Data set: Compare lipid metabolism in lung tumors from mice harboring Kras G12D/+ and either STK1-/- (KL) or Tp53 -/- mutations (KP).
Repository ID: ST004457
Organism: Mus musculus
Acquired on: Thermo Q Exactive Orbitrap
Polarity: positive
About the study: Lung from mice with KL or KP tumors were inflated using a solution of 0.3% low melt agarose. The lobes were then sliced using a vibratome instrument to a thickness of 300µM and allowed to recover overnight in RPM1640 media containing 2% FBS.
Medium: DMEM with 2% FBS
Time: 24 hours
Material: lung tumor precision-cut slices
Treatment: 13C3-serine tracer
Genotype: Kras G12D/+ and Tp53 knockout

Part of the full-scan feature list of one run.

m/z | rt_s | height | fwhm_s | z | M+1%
601.519 | 949 | 4.9e6 | 10 | 1 | 46
881.740 | 949 | 9.1e5 | 16 | - | -
1019.779 | 950 | 8.5e5 | 12 | - | -
814.671 | 950 | 1.5e6 | 7 | 1 | 76
964.808 | 951 | 7.0e5 | 15 | - | -
1704.510 | 951 | 4.8e5 | 22 | - | -
1021.726 | 953 | 8.1e5 | 13 | 1 | 68
851.753 | 953 | 6.9e5 | 5 | - | -
868.760 | 955 | 4.4e6 | 7 | 1 | 56
1031.883 | 955 | 4.9e5 | 21 | - | -
652.624 | 955 | 1.2e6 | 9 | - | -
824.655 | 955 | 1.1e6 | 7 | - | -
863.652 | 955 | 6.0e5 | 10 | - | -
890.743 | 956 | 1.5e6 | 7 | 1 | 73
940.871 | 957 | 7.5e5 | 26 | - | -
960.804 | 957 | 6.0e5 | 42 | - | -
937.802 | 957 | 7.5e5 | 15 | - | -
1030.879 | 957 | 6.6e5 | 26 | - | -
653.627 | 957 | 6.6e5 | 7 | - | -
825.659 | 957 | 6.2e5 | 7 | 1 | 44
935.856 | 957 | 5.4e5 | 16 | - | -
847.679 | 958 | 1.8e6 | 11 | - | -
933.788 | 958 | 1.7e6 | 21 | 1 | 66
744.650 | 958 | 8.0e5 | 7 | 1 | 61
509.493 | 958 | 7.8e5 | 14 | - | -
886.750 | 958 | 5.4e5 | 7 | 1 | 61
918.885 | 958 | 4.9e5 | 6 | - | -
635.597 | 958 | 4.8e5 | 11 | - | -
934.852 | 959 | 1.0e6 | 20 | - | -
936.800 | 959 | 9.4e5 | 29 | - | -
941.874 | 959 | 5.9e5 | 19 | - | -
949.764 | 959 | 5.3e5 | 12 | - | -
755.667 | 961 | 5.9e5 | 12 | - | -
1401.980 | 961 | 5.0e5 | 9 | - | -
1060.928 | 961 | 7.2e5 | 37 | - | -
751.715 | 962 | 2.8e6 | 32 | - | -
945.762 | 962 | 2.6e6 | 21 | - | -
912.765 | 962 | 5.4e5 | 12 | 1 | 75
1420.010 | 962 | 5.1e5 | 16 | 1 | 44
699.650 | 962 | 5.0e5 | 34 | - | -
